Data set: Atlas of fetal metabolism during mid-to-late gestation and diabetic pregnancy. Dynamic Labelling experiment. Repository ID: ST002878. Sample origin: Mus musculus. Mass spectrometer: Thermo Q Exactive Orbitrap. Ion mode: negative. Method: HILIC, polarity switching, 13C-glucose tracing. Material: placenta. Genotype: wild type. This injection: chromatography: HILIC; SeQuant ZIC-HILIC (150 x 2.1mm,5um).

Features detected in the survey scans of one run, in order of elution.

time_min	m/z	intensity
7.08	254.0146	4.7e4
7.08	559.2068	4.5e4
7.08	182.0649	4.1e4
7.08	170.1003	3.4e4
7.13	456.0850	1.9e5
7.13	376.1341	1.8e5
7.13	328.1157	1.8e5
7.13	436.1117	1.5e5
7.13	653.1200	9.7e4
7.13	310.1249	9.1e4
7.13	378.1484	8.1e4
7.13	216.0504	6.8e4
7.13	152.0427	6.4e4
7.13	397.0782	5.8e4
7.13	175.0600	3.6e4
7.13	94.9916	3.4e4
7.13	90.0174	2.9e4
7.13	96.9834	2.6e4
7.13	189.0393	2.5e4
7.18	299.1005	2.0e5
7.18	302.1001	1.6e5
7.18	310.0902	1.4e5
7.18	505.1049	1.3e5
7.18	124.9996	1.3e5
7.18	364.0912	9.1e4
7.18	213.0158	5.6e4
7.18	269.2116	3.2e4
7.18	168.0805	2.4e4
7.23	630.1188	2.3e5
7.23	881.1669	1.6e5
7.23	228.0802	1.5e5
7.23	298.0229	1.4e5
7.23	95.9788	1.1e5
7.23	81.9515	7.2e4
7.23	385.0879	6.7e4
7.23	254.0332	4.9e4
7.23	93.9711	4.8e4
7.23	169.0063	4.5e4
7.23	240.1428	2.5e4
7.28	999.1083	2.0e5
7.28	163.9985	1.3e5
7.28	435.1719	4.8e4
7.28	330.9988	3.7e4
7.28	250.1441	3.6e4
7.34	175.0298	2.1e5
7.34	646.0465	1.4e5
7.34	368.0964	9.8e4
7.34	432.1277	8.7e4
7.34	123.9863	7.4e4
7.34	108.0204	2.2e4
7.39	396.0175	2.4e5
7.39	543.0137	2.0e5
7.39	108.0111	1.8e5
7.39	286.9772	1.5e5
7.39	181.0436	9.9e4
7.39	568.1532	9.8e4
7.39	378.0715	9.2e4
7.39	241.0110	8.2e4
7.39	178.0339	8.2e4
7.39	253.0014	7.5e4
7.39	585.1229	7.4e4
7.39	367.0506	7.1e4
7.39	308.1172	3.5e4
7.39	307.0663	2.4e4
7.45	365.1342	1.1e5
7.45	145.0665	1.1e5
7.45	460.1083	8.2e4
7.45	664.1157	6.8e4
7.45	253.0558	5.9e4
7.45	234.9906	5.7e4
7.45	187.1076	4.4e4
7.45	313.1339	3.6e4
7.45	150.0218	3.2e4
7.50	493.0510	2.3e5
7.50	125.0343	2.2e5
7.50	114.0183	2.1e5
7.50	149.0740	1.5e5
7.50	356.1487	1.4e5
7.50	109.0394	1.3e5
7.50	146.0578	1.3e5
7.50	278.0421	1.1e5
7.50	159.0286	1.1e5
7.50	101.0706	8.8e4
7.50	307.1139	7.8e4
7.50	297.9719	7.0e4
7.50	399.0939	6.9e4
7.50	183.0166	5.1e4
7.50	107.0237	4.3e4
7.50	150.0774	4.3e4
7.50	305.0631	3.8e4
7.50	187.0710	3.2e4
7.50	134.8932	2.5e4
7.50	82.0285	2.5e4
7.50	170.1004	2.3e4
7.55	188.1029	1.7e5
7.55	349.0648	1.6e5
7.55	145.0968	1.4e5
7.55	557.1422	1.1e5
7.55	207.0353	8.7e4
7.55	319.0262	8.4e4
7.55	396.1135	7.6e4
7.55	309.1085	7.0e4
7.55	173.0443	6.8e4
7.55	161.0555	5.6e4
7.55	334.1045	5.1e4
7.55	351.0713	4.0e4
7.55	404.0130	3.5e4
7.55	95.0237	3.5e4
7.55	251.0514	3.1e4
7.55	137.0343	3.1e4
7.55	342.1330	3.1e4
7.55	191.0550	2.9e4
7.55	466.1218	2.7e4
7.55	171.0762	2.2e4
7.55	134.8637	1.9e4
7.60	424.0320	1.9e5
7.60	376.1003	1.6e5
7.60	298.0280	1.2e5
7.60	376.0047	1.1e5
7.60	153.0268	9.7e4
7.60	341.1078	8.9e4
7.60	787.1149	7.6e4
7.60	382.1207	5.4e4
7.60	259.0566	5.3e4
7.60	454.9785	3.8e4
7.60	809.0958	3.6e4
7.60	154.9584	1.8e4
7.60	145.1220	1.5e4
7.66	562.0341	2.2e5
7.66	321.1294	2.0e5
7.66	333.0584	1.8e5
7.66	543.0622	1.7e5
7.66	73.5678	1.3e5
7.66	873.1877	6.7e4
7.66	667.1170	6.2e4
7.66	390.0187	5.9e4
7.66	545.0689	5.4e4
7.66	395.0114	5.3e4
7.66	73.5667	3.8e4
7.66	408.0105	3.1e4
7.66	176.0428	2.1e4
7.66	156.0111	1.6e4
7.66	166.0605	1.5e4
7.71	516.1191	2.3e5
7.71	684.0821	1.8e5
7.71	121.0393	1.6e5
7.71	614.1699	1.6e5
7.71	987.2006	1.2e5
7.71	221.0761	9.9e4
7.71	657.1788	6.9e4
7.71	464.1064	6.2e4
7.71	534.1295	5.7e4
7.71	724.0750	5.5e4
7.71	206.0458	4.5e4
7.71	471.0884	2.5e4
7.76	346.0740	2.3e5
7.76	186.0396	2.1e5
7.76	291.0762	2.1e5
7.76	306.0826	1.7e5
7.76	308.0417	1.5e5
7.76	226.0323	1.5e5
7.76	264.1082	1.3e5
7.76	428.0660	1.1e5
7.76	506.0430	1.0e5
7.76	145.0493	8.7e4
7.76	187.9987	8.2e4
7.76	314.0615	7.0e4
7.76	257.0772	6.4e4
7.76	535.1800	5.3e4
7.76	468.0097	4.5e4
7.76	406.9013	4.5e4
7.76	122.9662	3.7e4
7.76	170.0192	3.6e4
7.76	302.0541	3.6e4
7.76	390.0328	3.5e4
7.76	424.0177	3.0e4
7.76	427.0695	2.7e4
7.76	81.0234	2.4e4
7.76	220.9354	2.3e4
7.76	362.0486	2.2e4
7.82	471.1037	1.9e5
7.82	217.0820	1.2e5
7.82	633.1421	7.4e4
7.82	225.0982	6.3e4
7.82	292.0666	4.9e4
7.82	290.0624	2.8e4
7.82	336.8975	2.8e4
7.82	364.0364	2.7e4
7.82	505.0469	2.7e4
7.82	350.0890	2.5e4
7.82	72.0078	2.4e4
7.82	199.0601	2.2e4
7.82	461.1586	2.0e4
7.82	199.0965	1.7e4
7.82	528.0253	1.5e4
7.87	236.0297	2.3e5
7.87	191.0654	2.0e5
7.87	493.1274	1.5e5
7.87	561.1296	1.5e5
7.87	99.0438	7.9e4
